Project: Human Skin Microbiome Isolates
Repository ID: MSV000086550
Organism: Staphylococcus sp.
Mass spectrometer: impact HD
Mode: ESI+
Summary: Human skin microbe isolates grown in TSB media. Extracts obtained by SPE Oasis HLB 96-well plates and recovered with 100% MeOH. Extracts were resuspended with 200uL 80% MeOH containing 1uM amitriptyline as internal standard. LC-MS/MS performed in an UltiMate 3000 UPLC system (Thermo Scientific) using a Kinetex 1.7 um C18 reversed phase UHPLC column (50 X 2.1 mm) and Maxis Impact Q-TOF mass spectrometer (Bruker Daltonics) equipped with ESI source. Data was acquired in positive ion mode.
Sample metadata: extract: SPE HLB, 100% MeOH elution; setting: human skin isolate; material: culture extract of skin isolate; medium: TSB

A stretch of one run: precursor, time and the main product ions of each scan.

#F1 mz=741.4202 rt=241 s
86.069 : 14
120.057 : 9
129.080 : 9
155.062 : 8
183.130 : 7
189.069 : 9
227.101 : 16
255.099 : 53
256.101 : 9
263.127 : 10
283.096 : 100
284.099 : 22
360.184 : 7
380.153 : 93
381.156 : 23
465.245 : 9
493.240 : 21
494.242 : 11

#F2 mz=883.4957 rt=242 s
86.069 : 55
120.057 : 43
129.079 : 25
166.067 : 19
186.106 : 27
215.087 : 28
223.091 : 23
229.104 : 27
299.197 : 24
300.182 : 22
328.178 : 100
360.182 : 25
370.168 : 56
427.249 : 26
668.377 : 41
700.353 : 21
781.462 : 27
799.427 : 21

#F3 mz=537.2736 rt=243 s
70.036 : 8
120.058 : 5
129.079 : 9
136.053 : 5
169.114 : 7
226.139 : 6
263.125 : 18
504.227 : 6
513.231 : 11
513.732 : 7
520.240 : 7
521.244 : 8
526.240 : 22
526.739 : 15
527.237 : 5
535.244 : 100
535.326 : 7
535.746 : 65

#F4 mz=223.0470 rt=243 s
73.018 : 11
98.948 : 6
130.982 : 8
151.002 : 6
169.014 : 15
171.013 : 6
180.959 : 5
190.982 : 66
191.987 : 8
192.982 : 5
196.959 : 11
198.956 : 9
207.015 : 78
208.018 : 8
208.995 : 100
209.996 : 9
210.991 : 8
214.972 : 7

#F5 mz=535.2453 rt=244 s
129.080 : 2
263.126 : 5
504.226 : 5
504.726 : 3
512.738 : 3
513.232 : 10
513.731 : 6
514.233 : 3
517.233 : 3
517.733 : 3
520.239 : 4
520.741 : 3
521.244 : 7
521.749 : 4
526.240 : 17
526.740 : 12
527.241 : 6
535.244 : 100

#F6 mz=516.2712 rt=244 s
70.036 : 11
87.027 : 10
129.079 : 8
136.054 : 96
137.057 : 11
184.188 : 100
185.192 : 17
199.090 : 20
209.173 : 16
227.087 : 27
233.077 : 13
250.105 : 15
278.100 : 19
296.113 : 11
307.085 : 8
314.123 : 12
327.254 : 10
397.164 : 11

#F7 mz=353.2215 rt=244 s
70.036 : 4
84.054 : 4
86.069 : 5
110.047 : 8
120.058 : 5
129.078 : 5
143.061 : 4
157.084 : 5
185.116 : 4
193.076 : 6
203.088 : 15
235.154 : 7
259.157 : 17
310.265 : 8
335.209 : 12
351.172 : 4
351.207 : 22
353.221 : 100

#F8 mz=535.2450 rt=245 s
70.036 : 3
263.125 : 4
504.226 : 5
504.728 : 4
512.241 : 3
512.738 : 3
513.232 : 12
513.733 : 7
517.234 : 3
517.734 : 3
520.240 : 5
520.743 : 3
521.246 : 8
521.748 : 5
526.240 : 17
526.739 : 13
527.241 : 6
535.245 : 100

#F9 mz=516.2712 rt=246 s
70.037 : 13
87.028 : 9
129.080 : 9
136.054 : 80
137.057 : 9
184.188 : 100
185.191 : 19
199.092 : 11
209.174 : 15
227.088 : 24
233.077 : 15
250.105 : 13
278.100 : 16
296.113 : 9
307.082 : 10
314.124 : 11
340.250 : 9
397.165 : 11

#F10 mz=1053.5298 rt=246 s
535.244 : 44
535.747 : 27
536.249 : 8
536.747 : 2
537.246 : 2
995.465 : 2
996.513 : 2
997.503 : 3
998.498 : 2
1013.540 : 2
1014.527 : 4
1015.520 : 3
1025.464 : 4
1026.468 : 2
1031.544 : 6
1032.554 : 4
1033.550 : 1
1053.529 : 100

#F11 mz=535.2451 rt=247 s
70.036 : 9
120.057 : 5
129.079 : 12
136.054 : 7
169.115 : 6
226.139 : 11
240.119 : 5
263.126 : 23
504.725 : 7
512.739 : 5
513.232 : 10
513.733 : 11
521.248 : 7
526.239 : 18
526.739 : 17
527.241 : 9
533.308 : 5
535.244 : 100

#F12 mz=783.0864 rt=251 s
86.069 : 69
120.057 : 33
172.053 : 51
229.103 : 34
243.095 : 57
317.207 : 45
330.131 : 40
388.248 : 55
445.164 : 42
458.196 : 32
459.287 : 53
530.256 : 31
541.223 : 31
558.253 : 56
560.338 : 100
614.302 : 35
657.322 : 44
673.424 : 89

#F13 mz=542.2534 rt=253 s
506.239 : 2
511.235 : 4
511.730 : 4
519.248 : 2
519.745 : 2
520.240 : 11
520.742 : 7
521.242 : 2
524.242 : 3
524.737 : 3
527.247 : 4
527.750 : 3
528.255 : 8
528.758 : 4
533.248 : 17
533.748 : 12
534.248 : 7
542.253 : 100

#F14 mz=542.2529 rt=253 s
506.240 : 2
511.236 : 6
511.733 : 4
519.751 : 3
520.239 : 10
520.741 : 7
521.239 : 3
524.241 : 3
524.741 : 3
527.248 : 5
527.750 : 3
528.254 : 8
528.757 : 3
533.247 : 20
533.749 : 16
534.248 : 7
534.743 : 2
542.253 : 100

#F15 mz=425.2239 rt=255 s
84.053 : 3
98.949 : 3
110.047 : 6
112.967 : 5
129.081 : 4
130.979 : 23
148.991 : 19
167.003 : 8
246.110 : 3
259.081 : 12
313.167 : 4
331.942 : 4
333.130 : 3
351.141 : 9
393.970 : 3
407.215 : 8
423.273 : 3
425.224 : 100

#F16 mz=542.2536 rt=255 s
70.036 : 6
86.071 : 4
120.057 : 6
129.080 : 8
218.140 : 4
263.126 : 6
298.164 : 7
511.233 : 6
511.736 : 6
520.242 : 11
520.745 : 6
527.247 : 5
528.260 : 7
528.754 : 8
533.246 : 21
533.746 : 18
534.250 : 8
542.252 : 100

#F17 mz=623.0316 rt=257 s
289.931 : 8
290.916 : 4
331.945 : 14
351.952 : 9
353.947 : 5
373.957 : 5
393.964 : 22
395.961 : 5
413.971 : 15
415.966 : 13
455.983 : 18
457.980 : 7
475.989 : 22
477.986 : 37
540.004 : 100
541.005 : 10
558.014 : 34
623.031 : 97

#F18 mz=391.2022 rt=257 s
84.017 : 2
86.069 : 5
110.046 : 8
113.037 : 3
120.055 : 3
129.078 : 3
130.040 : 3
133.045 : 3
143.064 : 2
156.058 : 2
166.079 : 3
175.098 : 3
231.104 : 2
252.126 : 2
266.151 : 3
373.178 : 2
389.213 : 22
391.201 : 100

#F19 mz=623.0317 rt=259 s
269.924 : 5
289.932 : 7
331.944 : 10
351.951 : 9
353.948 : 4
373.956 : 5
393.964 : 21
395.960 : 4
413.970 : 13
415.966 : 12
455.983 : 19
457.979 : 5
475.990 : 21
477.985 : 38
540.004 : 100
541.006 : 10
558.015 : 33
623.031 : 97

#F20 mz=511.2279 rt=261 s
70.037 : 37
86.069 : 11
110.046 : 25
120.057 : 35
127.065 : 14
129.080 : 37
136.053 : 32
155.061 : 19
183.131 : 21
211.129 : 13
217.115 : 25
226.140 : 25
231.110 : 17
244.152 : 14
263.126 : 20
363.185 : 14
407.211 : 100
408.217 : 35

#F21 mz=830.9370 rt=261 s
86.070 : 15
129.079 : 27
188.053 : 21
231.065 : 52
258.095 : 14
302.106 : 47
333.182 : 65
334.186 : 12
341.174 : 15
399.127 : 18
417.138 : 100
418.140 : 19
502.232 : 15
530.224 : 53
531.227 : 16
643.313 : 28
644.327 : 9
717.393 : 16

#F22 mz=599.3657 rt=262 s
70.036 : 3
84.053 : 5
86.069 : 3
129.080 : 8
182.100 : 5
243.217 : 4
299.247 : 100
300.251 : 23
301.105 : 10
301.254 : 3
599.363 : 3

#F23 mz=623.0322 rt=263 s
289.932 : 7
290.915 : 5
329.949 : 5
331.944 : 14
351.952 : 11
353.948 : 5
393.964 : 25
395.959 : 5
413.971 : 15
415.966 : 14
455.983 : 21
457.979 : 7
475.989 : 25
477.986 : 39
540.004 : 100
541.007 : 9
558.014 : 35
623.031 : 88

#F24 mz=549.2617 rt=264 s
129.079 : 3
211.129 : 3
229.143 : 4
263.126 : 4
518.244 : 8
518.741 : 4
527.250 : 12
527.748 : 8
534.257 : 7
534.758 : 3
535.264 : 8
535.766 : 5
536.263 : 3
540.255 : 17
540.755 : 13
541.257 : 6
547.358 : 17
549.261 : 100

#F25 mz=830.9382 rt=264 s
120.057 : 17
129.080 : 45
231.065 : 66
299.251 : 29
302.107 : 49
333.183 : 79
334.186 : 17
341.172 : 47
399.126 : 24
417.138 : 100
418.141 : 25
432.255 : 18
502.230 : 19
530.226 : 67
531.228 : 22
549.260 : 75
549.765 : 53
643.311 : 33

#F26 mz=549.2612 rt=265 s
70.036 : 3
229.141 : 4
518.242 : 4
518.744 : 4
526.748 : 2
527.249 : 11
527.751 : 8
531.249 : 3
531.750 : 3
534.256 : 4
534.759 : 3
535.263 : 7
535.766 : 4
540.255 : 16
540.755 : 12
541.258 : 4
547.356 : 10
549.260 : 100

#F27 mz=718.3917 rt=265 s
70.037 : 18
86.069 : 19
102.029 : 50
115.063 : 66
136.054 : 92
198.107 : 22
226.103 : 100
226.202 : 28
227.107 : 21
328.238 : 40
356.235 : 67
389.172 : 19
540.767 : 19
541.270 : 23
549.261 : 53
549.766 : 29
709.883 : 20
718.386 : 37

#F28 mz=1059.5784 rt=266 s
212.222 : 10
227.087 : 22
278.101 : 11
314.125 : 11
368.281 : 9
469.329 : 9
657.252 : 9
1007.521 : 11
1023.564 : 22
1024.547 : 26
1025.530 : 54
1026.530 : 21
1027.527 : 11
1041.568 : 27
1042.554 : 93
1043.555 : 45
1044.559 : 14
1059.579 : 100

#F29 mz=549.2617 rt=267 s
70.037 : 11
120.056 : 5
129.080 : 6
183.132 : 7
211.128 : 10
229.138 : 17
263.126 : 8
518.244 : 11
527.250 : 10
527.750 : 7
535.258 : 6
535.765 : 6
540.256 : 17
540.757 : 15
541.260 : 10
546.343 : 9
547.361 : 42
549.261 : 100

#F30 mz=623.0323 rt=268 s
269.925 : 6
287.935 : 5
289.932 : 8
291.928 : 5
329.949 : 5
331.945 : 15
351.951 : 9
393.964 : 26
413.971 : 17
415.966 : 15
455.983 : 22
457.979 : 7
475.990 : 25
477.986 : 38
540.004 : 100
541.005 : 9
558.015 : 33
623.031 : 93

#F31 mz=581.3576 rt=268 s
119.062 : 10
131.063 : 11
136.090 : 19
143.064 : 14
145.079 : 15
157.081 : 11
164.088 : 13
171.098 : 12
181.083 : 16
182.099 : 100
183.101 : 17
209.116 : 27
223.133 : 36
233.117 : 10
234.098 : 13
251.130 : 44
252.132 : 11
432.248 : 19

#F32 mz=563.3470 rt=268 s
131.062 : 15
136.090 : 21
143.063 : 17
145.081 : 22
157.081 : 21
171.098 : 20
181.084 : 14
182.099 : 100
183.100 : 20
197.114 : 15
209.116 : 37
223.134 : 39
234.099 : 22
251.130 : 60
252.133 : 14
432.249 : 29
561.340 : 44
563.351 : 50

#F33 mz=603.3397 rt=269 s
182.099 : 8
204.083 : 10
223.133 : 5
251.130 : 5
288.145 : 22
328.111 : 7
330.157 : 17
378.232 : 7
380.212 : 73
381.216 : 22
414.189 : 8
422.224 : 11
423.231 : 4
511.275 : 33
512.277 : 12
585.332 : 11
586.334 : 5
603.340 : 100

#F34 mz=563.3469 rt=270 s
131.063 : 15
136.090 : 23
143.064 : 21
145.081 : 30
164.087 : 16
174.073 : 15
181.082 : 18
182.099 : 100
183.100 : 33
197.113 : 13
209.116 : 30
223.134 : 44
233.115 : 13
234.099 : 17
251.130 : 58
432.247 : 31
561.341 : 28
563.354 : 30

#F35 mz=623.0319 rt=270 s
269.925 : 5
289.933 : 8
329.947 : 5
331.944 : 14
333.941 : 4
351.953 : 9
353.945 : 4
393.964 : 22
413.971 : 15
415.967 : 14
455.983 : 19
457.978 : 6
475.990 : 22
477.986 : 39
540.004 : 100
541.007 : 9
558.014 : 33
623.032 : 95

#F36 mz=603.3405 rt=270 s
171.057 : 6
182.099 : 11
204.082 : 16
288.145 : 18
330.157 : 14
378.235 : 5
380.212 : 82
381.215 : 20
382.228 : 62
383.233 : 14
398.195 : 6
422.226 : 12
424.238 : 13
511.275 : 37
512.279 : 14
585.334 : 10
587.345 : 11
603.340 : 100

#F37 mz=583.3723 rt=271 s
119.062 : 10
136.090 : 19
143.064 : 10
145.080 : 13
157.081 : 15
164.088 : 12
182.099 : 100
183.101 : 21
209.116 : 12
211.131 : 16
223.133 : 13
225.148 : 24
234.098 : 12
235.134 : 11
251.130 : 13
253.145 : 40
254.148 : 11
437.188 : 17

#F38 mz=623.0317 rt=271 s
269.926 : 4
287.935 : 4
289.932 : 9
331.944 : 11
351.952 : 9
353.947 : 6
393.963 : 22
395.960 : 5
413.970 : 14
415.967 : 13
455.982 : 21
457.978 : 7
475.989 : 23
477.985 : 37
540.004 : 100
541.007 : 10
558.015 : 33
623.031 : 91

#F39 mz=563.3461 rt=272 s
119.063 : 12
136.090 : 21
143.063 : 14
145.080 : 15
157.081 : 21
182.099 : 100
183.102 : 22
209.115 : 14
211.131 : 22
223.132 : 15
225.149 : 24
234.098 : 17
251.129 : 14
253.144 : 55
270.173 : 12
451.292 : 15
561.338 : 26
563.354 : 20

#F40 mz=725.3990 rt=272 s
70.035 : 13
86.069 : 14
102.030 : 14
115.062 : 32
119.063 : 12
136.053 : 34
198.106 : 9
226.104 : 48
231.083 : 13
240.217 : 12
244.114 : 9
342.256 : 21
370.251 : 26
437.188 : 100
438.192 : 33
556.276 : 8
621.318 : 12
725.398 : 15

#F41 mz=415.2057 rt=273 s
91.027 : 5
107.061 : 11
119.062 : 100
120.065 : 12
135.058 : 15

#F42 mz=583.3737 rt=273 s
119.062 : 13
136.091 : 18
157.081 : 13
164.087 : 10
169.081 : 11
182.099 : 100
183.101 : 23
209.116 : 10
211.132 : 15
223.133 : 10
225.148 : 27
234.098 : 11
235.135 : 13
251.129 : 11
253.145 : 51
254.147 : 10
437.188 : 77
438.191 : 17

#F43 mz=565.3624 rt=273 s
119.061 : 20
136.090 : 16
143.064 : 13
145.079 : 13
155.063 : 14
157.081 : 13
164.087 : 12
182.099 : 100
183.102 : 23
209.118 : 15
211.132 : 16
223.133 : 16
225.148 : 21
234.097 : 14
251.129 : 13
253.145 : 45
254.148 : 11
563.355 : 17

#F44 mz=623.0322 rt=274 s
289.933 : 7
290.916 : 5
291.928 : 4
331.945 : 12
351.951 : 9
353.946 : 5
373.957 : 4
393.964 : 20
413.971 : 14
415.966 : 13
455.984 : 20
457.977 : 6
475.989 : 22
477.986 : 38
540.004 : 100
541.007 : 10
558.014 : 30
623.031 : 90

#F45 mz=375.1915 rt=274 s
154.996 : 5
179.034 : 9
195.066 : 5
211.063 : 19
212.067 : 3
287.098 : 4
302.123 : 8
319.127 : 11
343.164 : 70
344.167 : 19
345.165 : 4
358.188 : 100
359.191 : 27
360.188 : 7
375.191 : 99

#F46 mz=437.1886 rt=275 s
110.047 : 3
120.057 : 2
129.080 : 3
303.111 : 3
358.188 : 4
375.191 : 9
397.174 : 76
398.177 : 20
399.172 : 3
415.185 : 18
416.187 : 5
421.182 : 3
437.188 : 100

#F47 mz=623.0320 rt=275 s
125.969 : 4
269.925 : 4
289.932 : 6
299.247 : 4
331.944 : 11
351.953 : 7
353.948 : 4
393.965 : 22
413.971 : 14
415.966 : 12
455.983 : 20
457.977 : 6
475.990 : 21
477.985 : 37
540.003 : 100
541.006 : 10
558.014 : 31
623.031 : 93

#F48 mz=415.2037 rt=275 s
86.033 : 5
86.069 : 4
91.026 : 4
105.044 : 3
107.060 : 10
110.048 : 5
115.062 : 4
117.043 : 4
119.061 : 100
120.063 : 10
129.078 : 6
135.058 : 17
148.991 : 4
340.155 : 3
358.191 : 4
375.194 : 5
413.292 : 3

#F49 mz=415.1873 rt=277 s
70.037 : 4
84.053 : 6
86.032 : 7
91.030 : 4
95.059 : 6
107.061 : 11
111.022 : 4
119.062 : 100
120.062 : 15
129.079 : 7
133.042 : 7
135.059 : 17
136.056 : 4
148.998 : 4
340.152 : 6
353.186 : 4
375.186 : 5
413.224 : 4

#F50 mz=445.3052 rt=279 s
93.044 : 48
105.045 : 55
119.062 : 53
121.078 : 47
131.063 : 72
133.079 : 73
143.064 : 56
145.080 : 100
157.082 : 64
159.096 : 52
169.083 : 51
171.097 : 78
183.098 : 52
185.114 : 61
195.100 : 64
197.115 : 57
235.131 : 47
445.304 : 74

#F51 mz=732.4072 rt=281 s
70.035 : 19
86.069 : 17
102.029 : 34
115.062 : 76
136.054 : 67
198.107 : 22
226.104 : 100
231.083 : 17
249.147 : 14
254.235 : 31
302.123 : 14
356.272 : 28
384.266 : 55
389.175 : 16
540.769 : 21
541.272 : 17
723.902 : 15
732.406 : 35

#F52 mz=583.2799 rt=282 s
70.036 : 16
84.054 : 13
110.046 : 8
129.080 : 11
136.055 : 9
169.114 : 9
182.100 : 10
211.130 : 11
217.115 : 8
226.140 : 10
263.127 : 26
326.164 : 8
395.198 : 10
437.188 : 7
485.299 : 100
486.300 : 46
487.307 : 9
558.013 : 20

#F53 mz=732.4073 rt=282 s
70.036 : 22
84.017 : 16
86.070 : 17
102.030 : 35
115.062 : 76
136.054 : 88
198.107 : 22
226.104 : 100
231.082 : 22
249.145 : 19
254.234 : 34
356.270 : 34
384.267 : 56
385.270 : 16
389.175 : 17
540.770 : 21
541.268 : 17
732.404 : 25

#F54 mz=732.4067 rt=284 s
70.036 : 22
84.017 : 20
86.069 : 21
102.029 : 43
115.062 : 78
136.054 : 76
198.106 : 19
226.103 : 100
227.107 : 16
254.234 : 37
302.125 : 14
356.269 : 25
384.268 : 44
389.175 : 13
540.768 : 15
644.009 : 23
723.902 : 14
732.405 : 22

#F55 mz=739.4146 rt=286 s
70.036 : 21
102.030 : 33
115.062 : 75
136.053 : 74
198.106 : 18
226.104 : 100
227.103 : 14
231.085 : 23
268.250 : 35
370.286 : 31
389.175 : 15
398.284 : 40
399.288 : 15
540.768 : 21
541.274 : 19
644.013 : 21
730.910 : 14
739.414 : 33

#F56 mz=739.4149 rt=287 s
70.036 : 22
84.017 : 16
86.069 : 16
102.030 : 47
115.063 : 79
136.054 : 79
198.107 : 24
226.104 : 100
227.108 : 15
231.083 : 17
249.146 : 19
268.251 : 35
370.288 : 27
389.175 : 21
398.284 : 45
399.287 : 15
540.769 : 21
739.415 : 32

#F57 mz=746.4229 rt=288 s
70.036 : 12
102.030 : 34
115.062 : 52
136.054 : 38
198.106 : 27
226.104 : 100
227.105 : 13
231.083 : 18
254.235 : 21
356.271 : 16
384.266 : 40
385.271 : 12
389.175 : 18
554.783 : 27
555.283 : 23
732.925 : 11
737.914 : 12
746.426 : 28

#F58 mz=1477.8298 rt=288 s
155.055 : 1
485.298 : 2
487.311 : 1
758.393 : 1
938.481 : 1
939.473 : 2
949.434 : 2
950.452 : 2
966.466 : 10
967.462 : 6
968.471 : 1
1080.545 : 4
1081.555 : 2
1449.843 : 1
1459.818 : 4
1460.791 : 3
1461.823 : 2
1477.828 : 100

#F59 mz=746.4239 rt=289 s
70.036 : 17
102.030 : 25
115.063 : 57
136.054 : 42
198.106 : 28
226.103 : 100
227.107 : 11
231.082 : 18
249.146 : 12
254.236 : 29
356.272 : 24
384.266 : 42
389.173 : 16
554.784 : 22
555.288 : 17
620.307 : 12
732.423 : 13
746.421 : 26

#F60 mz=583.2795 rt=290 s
70.035 : 11
110.047 : 5
120.057 : 4
129.043 : 4
129.080 : 12
136.055 : 5
145.078 : 4
197.111 : 5
226.139 : 6
263.124 : 7
266.147 : 4
441.306 : 9
442.316 : 5
467.291 : 6
485.299 : 100
486.299 : 43
487.300 : 4
558.015 : 12

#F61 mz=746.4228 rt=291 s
70.036 : 17
84.018 : 11
86.069 : 13
102.030 : 46
115.063 : 68
136.053 : 48
198.107 : 31
226.103 : 100
227.107 : 24
231.083 : 18
254.237 : 20
356.268 : 15
384.268 : 29
389.172 : 15
555.288 : 16
581.841 : 16
599.246 : 11
746.426 : 21

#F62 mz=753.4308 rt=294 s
70.036 : 22
102.030 : 30
115.063 : 58
136.053 : 43
198.107 : 19
226.104 : 100
227.106 : 14
231.082 : 24
268.251 : 23
370.287 : 28
389.173 : 17
398.285 : 37
399.287 : 16
554.781 : 30
555.287 : 25
555.787 : 14
739.435 : 14
753.430 : 21

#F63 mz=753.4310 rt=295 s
70.036 : 24
102.029 : 37
115.063 : 53
136.053 : 37
198.107 : 29
226.103 : 100
227.108 : 13
231.082 : 23
268.252 : 30
360.183 : 13
370.286 : 18
389.176 : 22
398.285 : 41
399.288 : 12
554.784 : 27
555.284 : 20
620.305 : 14
753.432 : 26

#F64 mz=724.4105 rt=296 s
70.036 : 34
86.070 : 30
101.044 : 17
102.030 : 54
115.063 : 100
136.053 : 90
198.104 : 24
226.104 : 96
227.108 : 18
231.082 : 20
249.146 : 26
368.272 : 41
369.275 : 23
389.172 : 24
482.354 : 15
541.272 : 17
574.342 : 19
724.416 : 31

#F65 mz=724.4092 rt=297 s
70.037 : 18
84.018 : 16
86.069 : 28
102.029 : 27
103.034 : 12
115.062 : 100
136.054 : 54
141.079 : 10
155.061 : 14
198.105 : 23
226.104 : 64
227.103 : 17
231.082 : 19
368.272 : 53
389.173 : 17
540.764 : 15
541.272 : 11
620.308 : 13

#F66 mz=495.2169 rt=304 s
105.008 : 80
106.012 : 7
130.979 : 4
196.072 : 3
211.062 : 10
373.174 : 6
374.181 : 6
419.173 : 3
422.154 : 4
437.180 : 3
439.151 : 16
440.157 : 5
475.202 : 3
478.212 : 5
479.217 : 3
495.217 : 100

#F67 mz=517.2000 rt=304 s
70.032 : 2
86.066 : 2
110.047 : 3
120.059 : 2
129.082 : 3
130.977 : 3
148.991 : 3
155.058 : 2
167.003 : 2
181.117 : 2
197.109 : 3
213.038 : 3
246.967 : 2
333.069 : 3
426.185 : 2
515.292 : 2
515.365 : 7
517.199 : 100

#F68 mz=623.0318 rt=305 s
269.925 : 5
289.931 : 8
290.917 : 5
331.945 : 13
351.952 : 10
353.947 : 5
373.958 : 5
393.964 : 25
413.971 : 17
415.966 : 13
455.983 : 21
457.977 : 6
475.989 : 22
477.985 : 38
540.004 : 100
541.008 : 9
558.015 : 33
623.031 : 79

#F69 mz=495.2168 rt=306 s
105.008 : 83
106.011 : 4
195.065 : 3
211.063 : 18
212.067 : 3
373.172 : 6
374.177 : 5
439.153 : 24
440.158 : 5
475.199 : 3
478.212 : 10
495.216 : 100

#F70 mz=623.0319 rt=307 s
269.925 : 5
287.937 : 5
289.932 : 8
331.945 : 14
351.951 : 10
353.946 : 5
373.956 : 5
393.965 : 23
413.971 : 17
415.966 : 16
455.983 : 20
457.980 : 7
475.990 : 26
477.985 : 38
540.003 : 100
541.005 : 10
558.015 : 33
623.031 : 88

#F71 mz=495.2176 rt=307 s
70.035 : 9
105.008 : 92
106.012 : 11
115.063 : 4
116.045 : 5
127.065 : 10
155.063 : 9
195.064 : 4
211.062 : 25
213.130 : 4
249.075 : 4
347.186 : 5
419.175 : 4
439.155 : 24
478.227 : 4
493.287 : 5
493.316 : 8
495.216 : 100

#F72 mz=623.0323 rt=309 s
287.937 : 6
289.932 : 8
290.917 : 5
291.927 : 6
331.944 : 15
333.940 : 6
351.952 : 11
393.964 : 24
413.971 : 15
415.966 : 14
455.983 : 20
457.978 : 8
475.990 : 26
477.985 : 44
540.004 : 100
541.006 : 10
558.015 : 35
623.031 : 84

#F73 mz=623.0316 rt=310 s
287.936 : 6
289.932 : 8
290.917 : 5
329.948 : 5
331.944 : 12
351.951 : 10
353.947 : 6
393.964 : 27
413.971 : 15
415.967 : 14
455.983 : 23
457.980 : 7
475.990 : 24
477.986 : 41
540.004 : 100
541.006 : 9
558.015 : 34
623.032 : 84

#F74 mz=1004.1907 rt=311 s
129.079 : 4
212.088 : 24
213.088 : 5
247.090 : 4
327.123 : 21
344.079 : 6
344.147 : 100
345.148 : 15
346.152 : 5
362.091 : 8
509.168 : 5
608.227 : 5
644.263 : 7
655.836 : 4
1004.196 : 8
